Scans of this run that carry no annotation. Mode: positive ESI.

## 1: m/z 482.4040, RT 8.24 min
140.0687, 0.294; 167.0520, 0.255;
207.0325, 0.210; 223.0627, 0.603;
225.0470, 0.819; 226.0446, 0.383;
281.0508, 0.323; 282.0544, 0.210;
285.0177, 0.193; 286.0063, 0.222;
299.0626, 1.000; 300.0612, 0.207;
301.0656, 0.214; 302.0630, 0.207;
351.1892, 0.169; 355.0646, 0.239;
357.0631, 0.229; 479.3952, 0.169

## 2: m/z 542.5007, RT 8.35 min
99.0633, 0.747; 101.0437, 0.747;
103.0639, 0.747; 117.0362, 0.873;
117.0710, 0.701; 127.0905, 0.839;
131.0684, 0.954; 135.0836, 0.701;
139.1476, 0.713; 184.8776, 0.828;
289.2178, 0.805; 309.0220, 0.771;
313.3057, 0.747; 315.1887, 0.954;
331.2960, 1.000; 371.1751, 0.805;
409.3458, 0.736; 542.5084, 0.782

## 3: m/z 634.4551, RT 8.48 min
133.0882, 0.293; 184.0708, 0.293;
193.1087, 0.335; 203.0709, 0.381;
223.1227, 0.312; 303.2422, 0.335;
304.9685, 0.298; 305.2462, 0.679;
306.1256, 0.270; 306.2787, 0.288;
307.2550, 0.442; 353.2625, 0.270;
354.2730, 0.572; 359.2065, 0.279;
373.1893, 0.372; 480.3252, 0.284;
530.3541, 0.307; 634.4597, 1.000

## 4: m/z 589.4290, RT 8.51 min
117.0931, 0.104; 132.9438, 0.073;
175.1388, 0.074; 199.0962, 0.078;
210.9094, 0.080; 221.1523, 0.074;
223.1463, 0.072; 264.2647, 0.069;
311.1530, 0.080; 311.3015, 0.072;
314.2898, 0.069; 319.2653, 0.073;
369.2747, 0.066; 377.2320, 0.069;
414.2637, 0.071; 563.1612, 0.072;
587.3907, 0.067; 589.4268, 1.000

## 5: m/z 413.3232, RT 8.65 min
89.0197, 0.066; 95.0858, 0.050;
123.1228, 0.050; 135.0883, 0.047;
140.9770, 0.048; 143.0009, 0.055;
153.0558, 0.053; 158.9974, 0.065;
171.0276, 0.048; 195.0997, 0.046;
211.0970, 0.052; 224.1599, 0.075;
291.3083, 0.048; 303.2625, 0.049;
343.2164, 0.050; 372.1488, 0.053;
394.2846, 0.052; 413.3236, 1.000

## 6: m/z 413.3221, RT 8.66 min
79.0578, 0.071; 109.1011, 0.071;
122.9684, 0.070; 123.1161, 0.063;
130.0509, 0.067; 139.1125, 0.082;
142.9366, 0.080; 158.9898, 0.083;
175.0860, 0.071; 213.1670, 0.086;
215.1014, 0.087; 238.1697, 0.066;
305.0166, 0.088; 341.1253, 0.074;
352.4040, 0.066; 372.1947, 0.076;
393.3574, 0.088; 413.3224, 1.000

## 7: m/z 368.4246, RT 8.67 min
109.1035, 0.152; 115.0562, 0.080;
116.8651, 0.080; 153.1270, 0.080;
176.8131, 0.081; 193.1222, 0.072;
268.2677, 0.080; 287.2678, 0.070;
306.2955, 0.070; 320.3446, 0.066;
324.2523, 0.075; 324.3273, 0.496;
324.3803, 0.088; 325.3242, 0.265;
328.2413, 0.074; 333.3209, 0.087;
350.3322, 0.081; 368.4249, 1.000

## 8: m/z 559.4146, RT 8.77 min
109.0987, 0.117; 110.1063, 0.138;
117.0758, 0.147; 167.0450, 0.127;
177.0009, 0.113; 180.0607, 0.117;
208.0352, 0.117; 281.2955, 0.115;
312.3193, 0.115; 357.1331, 0.115;
389.2563, 0.117; 497.2662, 0.161;
503.2952, 0.141; 516.3834, 0.120;
520.2540, 0.131; 526.5145, 0.117;
541.4157, 0.120; 559.4150, 1.000

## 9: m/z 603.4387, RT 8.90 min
83.0885, 0.112; 134.0900, 0.098;
147.0636, 0.106; 148.0706, 0.100;
154.0981, 0.092; 184.0736, 0.112;
212.0864, 0.103; 213.0108, 0.090;
313.2797, 0.087; 314.1353, 0.087;
314.2833, 0.092; 353.2675, 0.092;
441.3315, 0.092; 442.2462, 0.090;
496.3677, 0.107; 568.3868, 0.097;
577.8522, 0.098; 603.4412, 1.000

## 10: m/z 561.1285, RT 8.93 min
121.1128, 0.051; 150.0434, 0.048;
167.0502, 0.049; 184.0759, 0.063;
223.0660, 0.053; 225.0673, 0.053;
265.0925, 0.060; 291.0945, 0.053;
302.0556, 0.058; 357.0817, 0.057;
371.2980, 0.048; 387.2665, 0.050;
461.7951, 0.055; 519.2557, 0.049;
559.1296, 1.000; 559.4173, 0.449;
559.5148, 0.095; 561.1300, 0.474

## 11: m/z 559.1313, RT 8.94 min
66.0372, 0.068; 223.0626, 0.115;
224.0688, 0.146; 225.0577, 0.127;
227.0412, 0.116; 228.0405, 0.090;
285.0108, 0.142; 287.0092, 0.115;
287.1838, 0.064; 299.0622, 0.118;
300.0663, 0.108; 301.0641, 0.193;
301.1031, 0.078; 302.0574, 0.103;
357.0693, 0.176; 358.0705, 0.115;
361.0235, 0.060; 559.1317, 1.000

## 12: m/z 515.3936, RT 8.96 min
109.1138, 0.090; 109.9293, 0.075;
133.0997, 0.062; 137.0944, 0.068;
143.0130, 0.070; 150.1021, 0.062;
176.0662, 0.073; 205.1156, 0.083;
272.1365, 0.081; 297.2216, 0.071;
341.2876, 0.062; 370.7817, 0.090;
378.2447, 0.095; 381.2041, 0.062;
475.3976, 0.080; 513.2269, 0.075;
513.3649, 0.108; 515.3898, 1.000

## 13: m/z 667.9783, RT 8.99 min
117.0907, 0.211; 121.0131, 0.276;
153.0052, 0.172; 171.0137, 0.231;
175.1310, 0.192; 215.1383, 0.162;
233.1670, 0.153; 373.2982, 0.162;
391.3046, 0.925; 392.3086, 0.302;
393.3127, 0.170; 407.3012, 0.299;
625.5674, 0.153; 627.5854, 0.185;
643.5884, 1.000; 644.5872, 0.836;
645.5899, 0.332; 646.5888, 0.134

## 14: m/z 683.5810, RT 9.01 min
125.0807, 0.032; 353.2846, 1.000;
354.2874, 0.371; 355.2870, 0.097;
360.9949, 0.031; 371.2851, 0.035;
424.2119, 0.031; 681.3585, 0.037

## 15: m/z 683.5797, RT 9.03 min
171.0106, 0.037; 353.2850, 1.000;
354.2865, 0.241; 355.2896, 0.129;
359.2816, 0.039; 392.3106, 0.034

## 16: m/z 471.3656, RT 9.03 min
97.1009, 0.061; 114.1416, 0.048;
121.0169, 0.055; 140.9123, 0.059;
171.0151, 0.055; 182.9938, 0.048;
194.9934, 0.055; 198.1917, 0.061;
199.9952, 0.061; 205.1386, 0.052;
239.2024, 0.055; 266.0716, 0.050;
307.1041, 0.051; 363.1851, 0.054;
387.1580, 0.058; 433.3043, 0.068;
469.3492, 0.073; 471.3678, 1.000

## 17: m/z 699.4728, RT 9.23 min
93.0729, 0.322; 117.0915, 0.725;
175.1314, 0.332; 184.0798, 0.545;
186.1225, 0.436; 215.1419, 0.541;
235.1579, 0.360; 273.6962, 0.389;
283.1424, 0.322; 291.2205, 0.327;
347.2903, 0.346; 355.0645, 0.327;
371.1068, 0.336; 459.2999, 0.355;
534.3670, 0.327; 617.4576, 0.384;
697.0127, 0.355; 699.4769, 1.000

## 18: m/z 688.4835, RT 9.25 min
117.0906, 0.800; 186.1246, 0.268;
205.1013, 0.179; 233.1741, 0.514;
291.2137, 0.183; 331.3079, 0.211;
332.3063, 0.516; 353.2892, 0.413;
355.0815, 0.172; 355.2868, 0.170;
381.2961, 1.000; 382.3046, 0.422;
408.3141, 0.181; 409.2139, 0.177;
524.3997, 0.223; 524.4450, 0.193;
685.4368, 0.452; 686.4503, 0.422

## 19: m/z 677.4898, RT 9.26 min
117.0920, 0.647; 118.0945, 0.232;
134.0254, 0.134; 175.1324, 0.526;
184.0733, 0.213; 204.1533, 0.271;
233.1742, 0.169; 242.1965, 0.142;
262.1968, 0.142; 291.2075, 0.159;
297.2829, 0.155; 311.2874, 0.127;
321.2536, 0.144; 349.2582, 0.131;
353.2445, 0.131; 381.3013, 0.267;
675.3690, 1.000; 675.5008, 0.228

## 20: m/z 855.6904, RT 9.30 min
117.0953, 0.112; 166.9707, 0.084;
173.1557, 0.093; 214.0040, 0.086;
233.1958, 0.099; 237.1190, 0.096;
244.0501, 0.093; 251.1219, 0.086;
381.2960, 1.000; 382.2975, 0.433;
385.2353, 0.108; 387.1377, 0.086;
497.3840, 0.251; 498.3831, 0.136;
524.2007, 0.099; 525.4030, 0.102;
526.1550, 0.114; 853.5775, 0.149

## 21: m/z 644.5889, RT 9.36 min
96.0771, 0.065; 121.0133, 0.534;
137.0083, 0.451; 139.0260, 0.076;
153.0032, 0.534; 155.0206, 0.368;
171.0143, 0.750; 172.0154, 0.143;
173.0100, 0.163; 329.1178, 0.065;
373.2986, 0.140; 389.2941, 0.067;
391.3048, 1.000; 392.3072, 0.331;
393.3074, 0.317; 407.2989, 0.115;
626.5624, 0.073; 644.5909, 0.378

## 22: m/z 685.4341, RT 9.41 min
97.0654, 0.079; 155.0222, 0.049;
185.1132, 0.047; 191.1469, 0.045;
227.1821, 0.055; 229.0135, 0.064;
353.2126, 0.052; 353.2851, 1.000;
354.2913, 0.390; 354.3514, 0.052;
377.2630, 0.047; 387.2355, 0.058;
392.3139, 0.050; 445.2800, 0.055;
507.3620, 0.046; 559.3609, 0.047;
563.3265, 0.046; 685.4330, 0.625

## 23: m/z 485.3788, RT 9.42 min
119.0826, 0.115; 134.0876, 0.098;
171.0096, 0.079; 190.9573, 0.105;
193.1639, 0.130; 225.1374, 0.076;
283.2595, 0.113; 302.8199, 0.076;
307.2429, 0.083; 338.3814, 0.095;
341.3021, 0.090; 366.1263, 0.083;
367.0702, 0.091; 443.3081, 0.105;
447.2904, 0.101; 471.3059, 0.081;
483.5324, 0.091; 485.3788, 1.000

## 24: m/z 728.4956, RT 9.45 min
87.0421, 0.111; 104.1202, 0.110;
117.0887, 0.239; 125.1271, 0.117;
133.0874, 0.105; 157.1070, 0.114;
184.0822, 0.225; 200.1326, 0.108;
215.1464, 0.113; 233.1711, 0.108;
244.1680, 0.193; 287.1402, 0.105;
336.2650, 0.103; 398.2896, 0.140;
489.4778, 0.107; 685.4327, 1.000;
686.4342, 0.387; 728.4905, 0.389

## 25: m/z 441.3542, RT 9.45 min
83.0848, 0.128; 87.0391, 0.124;
121.1041, 0.154; 123.1207, 0.128;
135.0769, 0.097; 141.0938, 0.134;
179.1257, 0.103; 179.1524, 0.105;
189.0337, 0.101; 259.0781, 0.118;
266.0905, 0.103; 342.0626, 0.101;
369.1984, 0.110; 399.2701, 0.107;
401.2825, 0.110; 439.2258, 0.122;
439.4242, 0.103; 441.3539, 1.000

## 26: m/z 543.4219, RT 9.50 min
89.0386, 0.076; 131.0889, 0.099;
140.0874, 0.095; 169.9792, 0.085;
179.1532, 0.101; 187.0412, 0.084;
194.9917, 0.099; 203.0736, 0.085;
235.0330, 0.078; 266.9998, 0.076;
283.2696, 0.084; 313.2865, 0.122;
397.1797, 0.078; 399.1948, 0.082;
473.2919, 0.091; 504.5139, 0.120;
541.4106, 0.085; 543.4225, 1.000

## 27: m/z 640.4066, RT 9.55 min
87.0465, 0.245; 115.0755, 0.165;
133.0846, 0.157; 153.0027, 0.172;
171.0146, 0.254; 177.1172, 0.165;
200.1190, 0.390; 203.1250, 0.259;
389.2819, 0.162; 391.3054, 0.908;
392.3054, 0.344; 417.2546, 0.186;
418.2338, 0.165; 457.2715, 0.203;
625.2906, 0.165; 637.4465, 0.208;
638.4095, 0.169; 640.4044, 1.000

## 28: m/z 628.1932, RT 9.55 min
203.1289, 0.154; 223.0607, 0.515;
225.0414, 0.268; 233.1743, 0.143;
281.0509, 0.182; 285.0098, 0.318;
287.0086, 0.186; 297.0873, 0.126;
299.0598, 0.461; 300.0631, 0.187;
355.0698, 1.000; 356.0707, 0.585;
357.0632, 0.193; 360.0311, 0.157;
361.0201, 0.149; 371.1008, 0.283;
372.0997, 0.300; 429.0831, 0.402

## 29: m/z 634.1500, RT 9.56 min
87.0452, 0.289; 110.1021, 0.128;
137.0453, 0.132; 157.1230, 0.136;
161.1300, 0.122; 175.1097, 0.124;
191.0999, 0.126; 228.9079, 0.126;
299.0676, 0.193; 301.0600, 0.273;
330.2974, 0.126; 357.0731, 0.281;
359.0287, 0.132; 448.1086, 0.126;
538.8329, 0.149; 631.3936, 0.182;
631.4816, 0.208; 634.1474, 1.000

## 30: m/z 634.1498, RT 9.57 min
203.1283, 0.062; 223.0619, 0.055;
225.0663, 0.067; 226.0722, 0.057;
266.9955, 0.055; 286.0042, 0.090;
287.0113, 0.069; 300.0601, 0.062;
302.0617, 0.066; 355.0682, 0.084;
356.0724, 0.088; 357.0645, 0.095;
358.0717, 0.091; 359.0698, 0.136;
373.0949, 0.084; 494.0880, 0.056;
631.4055, 0.100; 634.1478, 1.000

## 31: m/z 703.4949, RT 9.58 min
117.0919, 0.142; 133.0856, 0.140;
139.0374, 0.128; 147.8429, 0.132;
184.0760, 0.296; 223.0643, 0.222;
229.0070, 0.123; 233.1700, 0.200;
299.0571, 0.185; 312.2900, 0.132;
355.0649, 0.212; 379.0367, 0.125;
493.4431, 0.173; 626.9915, 0.130;
700.4764, 0.125; 701.4488, 0.138;
701.5055, 0.146; 703.4908, 1.000

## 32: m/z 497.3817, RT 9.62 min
116.0715, 0.490; 139.0119, 0.406;
153.0011, 0.419; 164.1240, 0.335;
171.0176, 0.994; 223.0959, 0.368;
223.1191, 0.381; 239.1221, 0.361;
239.1528, 0.458; 241.9244, 0.374;
380.2807, 0.368; 381.3242, 0.439;
456.2467, 0.348; 461.3898, 0.639;
494.5505, 0.419; 495.3668, 0.355;
495.5710, 1.000; 497.3742, 0.581

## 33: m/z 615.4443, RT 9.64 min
85.0312, 0.056; 85.1009, 0.064;
175.1495, 0.072; 177.1255, 0.050;
183.2061, 0.050; 223.0663, 0.058;
298.3226, 0.051; 299.1094, 0.058;
315.1788, 0.055; 356.0712, 0.048;
398.9884, 0.054; 443.3669, 0.048;
481.3365, 0.049; 517.3828, 0.049;
575.9753, 0.054; 598.3583, 0.050;
612.9216, 0.062; 615.4464, 1.000

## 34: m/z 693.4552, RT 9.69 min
87.0614, 0.054; 140.0686, 0.045;
147.0852, 0.053; 161.0621, 0.053;
228.1300, 0.048; 306.7345, 0.046;
387.2356, 0.046; 435.2382, 0.047;
435.3170, 0.046; 437.2123, 0.081;
505.3475, 0.092; 549.4990, 0.060;
689.4604, 0.050; 690.5068, 0.062;
691.3917, 0.048; 691.4688, 0.113;
691.5066, 0.093; 693.4558, 1.000

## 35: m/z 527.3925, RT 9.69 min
109.1013, 0.098; 123.1185, 0.103;
161.1552, 0.099; 167.0735, 0.101;
181.2284, 0.101; 210.1222, 0.155;
262.9513, 0.115; 298.3431, 0.119;
341.1442, 0.120; 353.0579, 0.124;
370.4409, 0.099; 373.2314, 0.099;
509.3700, 0.098; 509.4283, 0.103;
517.1973, 0.103; 525.3650, 0.162;
525.4393, 0.148; 527.3926, 1.000

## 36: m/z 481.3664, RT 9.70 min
95.0878, 0.496; 109.1033, 0.463;
149.0905, 0.529; 167.0195, 0.438;
193.1197, 0.430; 231.1725, 0.438;
250.1779, 0.421; 261.1140, 0.421;
273.2393, 0.455; 307.2012, 0.479;
311.1719, 0.388; 311.2912, 0.703;
313.2794, 0.413; 363.2072, 0.405;
371.2141, 0.388; 479.2573, 0.413;
479.3343, 1.000; 481.3628, 0.975

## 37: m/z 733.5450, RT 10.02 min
86.0995, 0.089; 115.0820, 0.116;
116.0778, 0.087; 117.0920, 0.116;
125.0005, 0.087; 184.0731, 1.000;
185.0727, 0.093; 203.1274, 0.098;
211.8344, 0.093; 271.1666, 0.102;
295.1175, 0.095; 340.2936, 0.134;
361.2701, 0.089; 533.3428, 0.087;
631.4055, 0.090; 672.9567, 0.093;
699.3134, 0.089; 733.5367, 0.645

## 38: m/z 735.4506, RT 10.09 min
87.0436, 0.168; 112.1032, 0.132;
115.0734, 0.124; 117.0898, 0.122;
167.1042, 0.103; 168.0357, 0.124;
168.0563, 0.146; 184.0729, 1.000;
214.1376, 0.154; 227.1550, 0.124;
255.1606, 0.132; 356.9791, 0.103;
403.0124, 0.146; 664.4335, 0.107;
678.9980, 0.110; 733.4200, 0.118;
733.5248, 0.213; 735.4523, 0.471

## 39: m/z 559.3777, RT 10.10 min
147.0634, 0.097; 150.0361, 0.095;
162.0474, 0.086; 176.0633, 0.098;
179.1177, 0.100; 191.0258, 0.078;
223.1225, 0.082; 284.0930, 0.087;
317.1401, 0.080; 346.7871, 0.078;
429.2535, 0.091; 438.8283, 0.133;
456.4200, 0.093; 489.4292, 0.084;
507.0886, 0.097; 516.4060, 0.093;
557.4384, 0.213; 559.3826, 1.000

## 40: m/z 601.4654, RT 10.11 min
145.0215, 0.078; 145.1005, 0.069;
148.9498, 0.074; 175.1467, 0.102;
198.9896, 0.080; 213.0065, 0.102;
251.1251, 0.083; 349.2025, 0.093;
372.2220, 0.100; 378.3371, 0.080;
438.0419, 0.074; 455.3040, 0.115;
461.3940, 0.085; 472.9213, 0.100;
503.3758, 0.074; 549.2146, 0.073;
569.9036, 0.095; 601.4638, 1.000

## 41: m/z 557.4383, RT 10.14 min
141.0984, 0.082; 167.1452, 0.073;
249.1740, 0.096; 262.1458, 0.082;
285.2332, 0.078; 316.1920, 0.080;
324.2775, 0.095; 326.0124, 0.085;
443.3077, 0.070; 462.0001, 0.066;
466.9654, 0.080; 501.4149, 0.066;
519.2783, 0.068; 523.1858, 0.081;
554.3480, 0.086; 554.8655, 0.072;
555.4202, 0.095; 557.4375, 1.000

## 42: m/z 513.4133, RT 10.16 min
97.0654, 0.059; 121.0144, 0.044;
176.0660, 0.043; 178.8810, 0.047;
183.0714, 0.045; 237.2260, 0.053;
256.2630, 0.086; 294.2983, 0.046;
354.8116, 0.038; 379.8194, 0.042;
391.2986, 0.043; 405.0783, 0.043;
432.9973, 0.043; 457.3209, 0.037;
457.3591, 0.036; 482.0734, 0.036;
511.4228, 0.036; 513.4109, 1.000

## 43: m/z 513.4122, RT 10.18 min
87.0483, 0.053; 99.0792, 0.041;
122.9354, 0.055; 133.1018, 0.045;
163.1475, 0.052; 164.0068, 0.039;
205.0442, 0.045; 221.1375, 0.045;
272.2542, 0.038; 381.8012, 0.045;
385.0985, 0.046; 433.8166, 0.042;
455.4013, 0.039; 468.3498, 0.045;
471.3229, 0.054; 505.4203, 0.039;
511.3929, 0.106; 513.4103, 1.000

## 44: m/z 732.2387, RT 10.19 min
87.0428, 0.171; 89.0610, 0.191;
118.0846, 0.179; 120.0041, 0.179;
184.0726, 1.000; 186.0799, 0.191;
186.1206, 0.205; 195.0970, 0.188;
200.1212, 0.246; 242.2985, 0.202;
279.2289, 0.171; 369.2669, 0.168;
476.2816, 0.165; 589.4681, 0.165;
671.0599, 0.173; 688.4403, 0.249;
727.9840, 0.182; 728.4776, 0.459

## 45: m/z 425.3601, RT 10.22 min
55.9055, 0.086; 93.0652, 0.065;
108.8688, 0.111; 122.1081, 0.093;
133.0560, 0.076; 149.0443, 0.055;
153.0681, 0.076; 162.9952, 0.055;
188.8588, 0.061; 207.0959, 0.069;
237.0760, 0.082; 285.2535, 0.059;
289.0768, 0.069; 311.1401, 0.056;
365.1872, 0.063; 371.3441, 0.072;
423.2330, 0.061; 425.3617, 1.000

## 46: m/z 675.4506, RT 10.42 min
86.9983, 0.248; 88.0472, 0.332;
117.0888, 0.256; 157.1214, 0.424;
177.1164, 0.324; 200.1259, 0.286;
203.1267, 0.344; 235.1610, 0.595;
255.1767, 0.252; 273.1868, 0.267;
273.2097, 0.324; 365.2141, 0.279;
391.1926, 0.244; 441.2867, 0.336;
552.9901, 0.271; 615.5945, 0.248;
673.4688, 0.305; 675.4509, 1.000

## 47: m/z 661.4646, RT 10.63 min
85.1044, 0.094; 117.0886, 0.094;
157.0980, 0.097; 204.1540, 0.083;
259.0893, 0.087; 273.1961, 0.135;
328.3529, 0.092; 363.8015, 0.093;
377.0269, 0.083; 403.3871, 0.089;
405.2248, 0.143; 406.2218, 0.089;
407.2170, 0.097; 456.9292, 0.083;
489.3562, 0.175; 538.5928, 0.097;
597.4772, 0.083; 661.4661, 1.000

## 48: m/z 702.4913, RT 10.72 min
118.0977, 0.415; 140.9641, 0.434;
157.1176, 1.000; 170.7888, 0.506;
177.1255, 0.960; 203.1304, 0.415;
236.1620, 0.645; 261.7119, 0.513;
264.1803, 0.895; 349.0542, 0.460;
351.2451, 0.480; 353.2485, 0.553;
371.2411, 0.566; 417.2432, 0.421;
431.2662, 0.441; 674.2313, 0.474;
698.9457, 0.678; 702.4976, 0.915

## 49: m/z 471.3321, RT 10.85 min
135.0007, 0.102; 138.0923, 0.095;
185.8848, 0.100; 189.0201, 0.102;
200.9743, 0.112; 233.7942, 0.091;
239.1344, 0.103; 244.1495, 0.114;
265.0798, 0.117; 270.9931, 0.100;
329.0166, 0.084; 329.1681, 0.109;
351.0773, 0.086; 391.3263, 0.095;
404.3107, 0.102; 468.2168, 0.090;
469.3987, 0.147; 471.3291, 1.000

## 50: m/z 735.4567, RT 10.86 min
107.8962, 0.156; 175.1257, 0.144;
200.8701, 0.159; 215.1629, 0.149;
226.9934, 0.166; 255.1569, 0.206;
308.9561, 0.179; 321.6878, 0.161;
417.2471, 0.189; 418.2669, 0.134;
459.2360, 0.146; 480.9744, 0.161;
506.3193, 0.136; 539.4476, 0.139;
707.4745, 0.144; 731.6182, 0.171;
733.4993, 0.154; 735.4523, 1.000

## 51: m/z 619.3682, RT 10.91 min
189.1126, 0.125; 241.1052, 0.130;
243.2862, 0.137; 268.9608, 0.121;
286.1165, 0.118; 357.1964, 0.139;
360.9443, 0.137; 386.1753, 0.165;
390.1975, 0.121; 404.9774, 0.135;
457.2732, 0.121; 507.8355, 0.132;
540.0143, 0.125; 615.5162, 0.125;
616.5987, 0.176; 617.3721, 0.297;
617.4555, 0.255; 619.3608, 1.000

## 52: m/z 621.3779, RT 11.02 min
147.1140, 0.111; 154.1620, 0.083;
255.1129, 0.080; 263.1940, 0.112;
264.2840, 0.092; 307.1591, 0.112;
313.1816, 1.000; 314.1858, 0.272;
395.8414, 0.096; 437.1433, 0.085;
553.3939, 0.451; 554.3928, 0.261;
555.3915, 0.115; 573.3552, 0.141;
604.0650, 0.083; 618.4459, 0.135;
619.3659, 0.498; 619.4297, 0.129

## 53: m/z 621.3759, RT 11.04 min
119.0866, 0.109; 133.0786, 0.114;
200.1207, 0.099; 210.0869, 0.129;
263.1951, 0.147; 313.1800, 1.000;
313.2251, 0.161; 314.1856, 0.296;
315.1733, 0.124; 505.3253, 0.104;
531.4056, 0.109; 553.3857, 0.912;
554.3915, 0.290; 555.3923, 0.156;
559.3828, 0.111; 573.3528, 0.227;
619.3658, 0.440; 619.4391, 0.318

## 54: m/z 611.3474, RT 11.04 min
80.9495, 0.082; 87.0424, 0.075;
115.0753, 0.093; 175.0331, 0.078;
221.1488, 0.081; 263.1936, 0.151;
268.2830, 0.078; 282.2747, 0.090;
304.9987, 0.102; 313.1814, 1.000;
314.1516, 0.066; 314.1820, 0.205;
429.0384, 0.070; 449.2616, 0.062;
460.2789, 0.065; 553.3894, 0.651;
554.3892, 0.442; 572.2249, 0.067

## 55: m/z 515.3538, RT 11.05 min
90.9865, 0.098; 207.0439, 0.136;
212.2361, 0.159; 229.0128, 0.127;
242.8924, 0.136; 252.8915, 0.107;
275.1278, 0.111; 284.2632, 0.100;
311.2902, 0.102; 367.1377, 0.107;
395.9276, 0.102; 427.2656, 0.098;
430.6993, 0.109; 447.3381, 0.100;
471.0974, 0.098; 513.3415, 0.119;
513.4207, 0.111; 515.3561, 1.000

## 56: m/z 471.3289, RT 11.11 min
90.9734, 0.116; 107.9663, 0.108;
133.9908, 0.136; 148.9593, 0.130;
171.0094, 0.102; 173.1319, 0.102;
201.0953, 0.106; 216.1047, 0.106;
217.1237, 0.104; 234.9870, 0.126;
268.9547, 0.128; 339.1457, 0.128;
349.3545, 0.114; 402.2743, 0.110;
444.3379, 0.128; 468.4959, 0.136;
469.3744, 0.160; 471.3282, 1.000

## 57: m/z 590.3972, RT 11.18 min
101.0934, 0.113; 133.0898, 0.115;
148.9758, 0.121; 149.1360, 0.113;
212.0997, 0.130; 216.9228, 0.111;
218.9210, 0.143; 226.9565, 0.178;
273.1789, 0.204; 331.2132, 0.116;
351.2247, 0.111; 389.2534, 0.145;
554.3580, 0.126; 587.5450, 1.000;
588.3835, 0.125; 588.5512, 0.815;
588.8880, 0.184; 590.3957, 0.281

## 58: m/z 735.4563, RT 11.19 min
104.9897, 0.173; 117.0904, 0.395;
151.0355, 0.166; 174.0244, 0.158;
184.0733, 0.382; 184.8826, 0.146;
185.0745, 0.141; 206.9035, 0.191;
218.9252, 0.198; 227.1751, 0.168;
328.2296, 0.148; 451.3236, 0.143;
487.3143, 0.143; 535.3255, 0.151;
562.9420, 0.156; 704.4554, 0.143;
733.4901, 0.553; 735.4525, 1.000

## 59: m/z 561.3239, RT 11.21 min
80.9473, 0.150; 158.0187, 0.136;
158.9647, 0.122; 190.0159, 0.110;
264.8528, 0.118; 282.2745, 0.110;
295.1852, 0.114; 309.2981, 0.138;
310.3099, 0.118; 371.1636, 0.130;
445.9733, 0.138; 515.3148, 0.278;
545.2426, 0.124; 558.5093, 0.130;
558.5563, 0.110; 559.3842, 0.868;
559.5159, 1.000; 561.3224, 0.604

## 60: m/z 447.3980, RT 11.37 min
134.0327, 0.104; 158.9779, 0.146;
176.0771, 0.158; 177.0094, 0.114;
208.8932, 0.120; 243.9407, 0.192;
265.1711, 0.106; 277.1112, 0.098;
295.1831, 0.104; 315.1930, 0.110;
329.0102, 0.124; 332.1293, 0.116;
357.4348, 0.120; 369.0771, 0.116;
399.2389, 0.238; 444.6873, 0.112;
445.2408, 1.000; 445.4068, 0.176

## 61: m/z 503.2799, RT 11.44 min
90.9766, 0.202; 95.0890, 0.211;
121.1055, 0.161; 164.9362, 0.137;
216.9188, 0.295; 221.0976, 0.146;
234.1452, 0.196; 321.1473, 0.158;
336.9836, 0.146; 369.0048, 0.225;
371.1577, 0.161; 389.1750, 0.170;
447.3109, 0.135; 457.2736, 0.307;
458.3342, 0.137; 501.3953, 0.231;
501.4600, 0.158; 503.2762, 1.000

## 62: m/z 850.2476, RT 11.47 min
149.0442, 0.148; 223.0607, 0.396;
281.0432, 0.164; 297.0803, 0.281;
299.0596, 0.557; 300.0568, 0.162;
341.0164, 0.181; 355.0657, 1.000;
356.0681, 0.521; 357.0739, 0.302;
359.0258, 0.305; 361.0274, 0.135;
371.0987, 0.709; 429.0860, 0.227;
430.0896, 0.188; 431.0848, 0.237;
445.1199, 0.213; 447.1184, 0.219

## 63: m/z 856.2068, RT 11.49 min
137.1055, 0.183; 149.0464, 0.141;
297.0779, 0.231; 300.0610, 0.173;
348.9861, 0.141; 355.0686, 0.520;
356.0703, 0.210; 357.0729, 0.266;
359.0304, 0.341; 371.1036, 0.168;
372.1014, 0.295; 429.0938, 0.279;
445.1244, 0.148; 446.1210, 0.214;
447.1243, 0.208; 624.4149, 0.139;
852.5336, 0.233; 856.2092, 1.000

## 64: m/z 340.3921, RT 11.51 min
80.9458, 0.112; 109.1049, 0.118;
118.9671, 0.108; 254.1477, 0.086;
260.0987, 0.120; 280.1488, 0.090;
296.2913, 0.099; 340.3943, 1.000

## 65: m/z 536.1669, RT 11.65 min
148.0696, 0.167; 149.0472, 0.354;
167.0547, 0.591; 223.0652, 0.220;
225.0445, 0.182; 281.0539, 0.323;
282.2789, 0.285; 282.3080, 0.175;
299.0632, 1.000; 300.0609, 0.462;
341.0151, 0.170; 344.9788, 0.548;
345.9756, 0.211; 346.9804, 0.167;
359.0280, 0.254; 415.0368, 0.268;
469.3862, 0.258; 503.1062, 0.359

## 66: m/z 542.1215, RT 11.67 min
99.1249, 0.516; 148.0658, 0.548;
176.0637, 0.661; 256.2659, 0.774;
257.2707, 0.532; 265.0607, 0.548;
281.0994, 0.484; 283.2585, 0.532;
299.0649, 0.508; 301.0598, 0.701;
302.0624, 0.524; 311.2919, 0.790;
312.3018, 0.572; 496.9525, 0.476;
499.2684, 0.548; 538.8297, 0.604;
540.5289, 0.508; 542.1205, 1.000

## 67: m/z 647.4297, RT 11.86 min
107.9681, 0.127; 110.1061, 0.147;
178.0200, 0.127; 216.9202, 0.145;
218.9223, 0.125; 244.0524, 0.150;
271.0970, 0.150; 274.9267, 0.127;
277.0766, 0.143; 282.3093, 0.208;
289.0930, 0.125; 345.2455, 0.125;
367.2748, 0.130; 440.1400, 0.125;
445.1587, 0.136; 579.4708, 0.136;
644.5575, 0.136; 647.4253, 1.000

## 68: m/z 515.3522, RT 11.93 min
88.0453, 0.100; 107.9684, 0.105;
162.0474, 0.118; 171.0641, 0.100;
226.9514, 0.109; 233.1108, 0.093;
244.9545, 0.114; 255.0432, 0.100;
257.2671, 0.105; 283.2594, 0.191;
284.2607, 0.105; 288.1768, 0.096;
312.3054, 0.100; 382.8706, 0.111;
411.2631, 0.104; 444.5226, 0.128;
469.3153, 0.133; 515.3582, 1.000

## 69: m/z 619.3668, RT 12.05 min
90.9715, 0.116; 117.0893, 0.158;
134.9960, 0.112; 137.0105, 0.124;
170.1061, 0.124; 216.9277, 0.112;
258.9086, 0.116; 283.2595, 0.112;
350.2732, 0.131; 351.2243, 0.120;
369.2213, 0.116; 421.2378, 0.124;
423.2986, 0.124; 503.3044, 0.133;
530.2210, 0.116; 573.3568, 0.162;
616.5862, 0.143; 619.3655, 1.000

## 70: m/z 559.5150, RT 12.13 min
114.0899, 0.209; 158.9662, 0.506;
180.8718, 0.226; 216.9193, 1.000;
218.9281, 0.222; 220.9948, 0.209;
226.9533, 0.280; 250.8752, 0.301;
379.2060, 0.289; 459.7069, 0.239;
515.3107, 0.502; 515.3611, 0.272;
516.3165, 0.218; 517.0367, 0.218;
518.3483, 0.230; 525.2093, 0.205;
557.0243, 0.218; 559.5131, 0.950

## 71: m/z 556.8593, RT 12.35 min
82.9090, 0.292; 114.0881, 0.283;
160.0291, 0.278; 205.1071, 0.340;
216.9206, 1.000; 218.9188, 0.387;
226.9498, 0.915; 261.9718, 0.292;
271.2741, 0.307; 284.9074, 0.358;
286.9915, 0.443; 354.8898, 0.330;
390.0093, 0.288; 497.2081, 0.311;
513.3923, 0.335; 553.8438, 0.283;
554.3845, 0.354; 555.0383, 0.302

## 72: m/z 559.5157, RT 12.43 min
82.9470, 0.268; 112.0926, 0.205;
158.9689, 0.201; 160.0392, 0.312;
180.1166, 0.234; 184.0759, 0.223;
196.9951, 0.212; 216.9207, 0.402;
226.9527, 0.494; 243.2926, 0.223;
245.9727, 0.212; 249.9103, 0.253;
266.2815, 0.260; 356.0480, 0.201;
490.9692, 0.205; 515.3141, 0.420;
557.4412, 0.234; 559.5142, 1.000

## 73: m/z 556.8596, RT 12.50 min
51.0770, 0.417; 90.9792, 0.479;
129.8313, 0.393; 173.1323, 0.331;
176.0689, 0.337; 208.9310, 0.331;
215.0261, 0.356; 216.0943, 0.368;
216.9220, 0.976; 226.9498, 1.000;
254.2473, 0.325; 261.1719, 0.350;
273.9760, 0.472; 317.9234, 0.393;
351.0068, 0.319; 379.2104, 0.319;
423.2008, 0.313; 515.3141, 0.319

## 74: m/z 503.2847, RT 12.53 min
107.9666, 0.129; 132.9830, 0.129;
153.0095, 0.144; 162.0478, 0.118;
185.9015, 0.155; 252.8739, 0.135;
275.0568, 0.116; 318.1862, 0.122;
318.9100, 0.140; 338.1263, 0.120;
378.9995, 0.118; 403.2251, 0.155;
457.2812, 0.262; 458.2880, 0.179;
461.1005, 0.162; 501.3403, 0.197;
501.3687, 0.144; 503.2867, 1.000

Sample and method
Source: Mus musculus
MS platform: maXis
Study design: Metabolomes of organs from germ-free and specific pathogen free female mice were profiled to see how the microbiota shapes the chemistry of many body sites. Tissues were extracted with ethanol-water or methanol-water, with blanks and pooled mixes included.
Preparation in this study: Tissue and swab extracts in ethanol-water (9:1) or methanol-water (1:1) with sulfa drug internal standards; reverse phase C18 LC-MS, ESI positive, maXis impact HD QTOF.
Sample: method: extraction ethanol-water (9:1); C18 positive ESI; sex: female; genotype: specific pathogen free; extract: ethanol-water (9:1); health: healthy
Dataset: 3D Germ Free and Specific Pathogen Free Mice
